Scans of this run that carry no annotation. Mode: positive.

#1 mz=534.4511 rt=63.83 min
447.5378:66 474.2935:105 476.4209:101 483.4525:59 484.5861:188 485.6678:110 498.5982:114 515.7028:60 516.6091:999 517.5183:486

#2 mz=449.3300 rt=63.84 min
141.1623:575 142.1435:823 143.1901:242 289.2874:402 290.1718:999 291.2053:709 309.2443:249 389.3277:276 431.4868:739 432.3752:445

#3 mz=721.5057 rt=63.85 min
184.0710:535 606.7271:236 623.7402:160 661.6307:369 663.5686:216 675.7277:117 685.7122:155 702.6852:278 703.6744:999 704.6406:348

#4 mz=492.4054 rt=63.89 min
446.3395:32 447.4425:999 474.4904:136 475.4708:95

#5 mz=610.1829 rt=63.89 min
149.0449:170 221.0842:269 239.0948:124 281.0513:149 283.2632:133 285.0099:274 299.0620:195 355.0700:999 400.9846:122 415.0370:94

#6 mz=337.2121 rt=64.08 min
177.1556:74 237.2633:87 277.2376:694 278.1152:83 279.2209:127 291.2128:109 295.2184:279 301.3005:159 319.2697:999 320.2973:93

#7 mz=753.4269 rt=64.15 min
340.0757:234 361.4233:495 364.3847:86 378.8564:124 392.3704:63 393.4444:66 655.6541:121 694.6692:64 734.9679:184 736.2778:999

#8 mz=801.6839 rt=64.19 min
184.0507:999 713.8313:31 741.9421:107 757.8214:32 765.6625:77 783.8250:661 784.7523:80

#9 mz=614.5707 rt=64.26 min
341.3542:130 357.1703:182 358.1851:108 359.2400:180 415.3116:101 554.9098:105 556.6337:84 579.5609:192 596.6239:377 597.6341:999

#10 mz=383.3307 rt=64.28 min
163.1671:128 247.2852:355 322.3587:134 323.2307:353 324.2393:123 325.2968:119 327.1711:954 328.1652:143 365.3098:999 366.4239:243

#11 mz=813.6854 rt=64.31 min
184.0186:999 185.0396:163 512.5016:55 513.5334:75 609.7421:52 629.6536:164 754.7332:67 756.7672:96 779.8540:75 796.8467:606

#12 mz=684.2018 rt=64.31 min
149.0448:353 221.0840:416 225.0425:301 239.0947:170 285.0096:265 299.0615:200 341.0178:605 355.0697:588 359.0282:999 429.0880:286

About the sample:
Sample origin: Mus musculus; MERS coronavirus
Mass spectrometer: LTQ Orbitrap Velos
Study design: Lipidomics of lungs from hDPP4 transgenic mice infected with mouse-adapted icMERS-CoV at two doses, compared with mock-infected controls, sampled on days 2, 4 and 7. The study is part of a multi-omics compendium of host responses to viral infection.
Run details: strain: C57BL/6J-hDPP4; method: lipidomics LC-MS/MS positive mode, LTQ Orbitrap Velos, HSS T3; treatment: icMERS-CoV MA1 infection, 5x10^4 pfu; material: lung; time: day 7; dose: 5x10^4 pfu
Title: Mouse lung lipidome response to an icMERS coronavirus MM001
Repository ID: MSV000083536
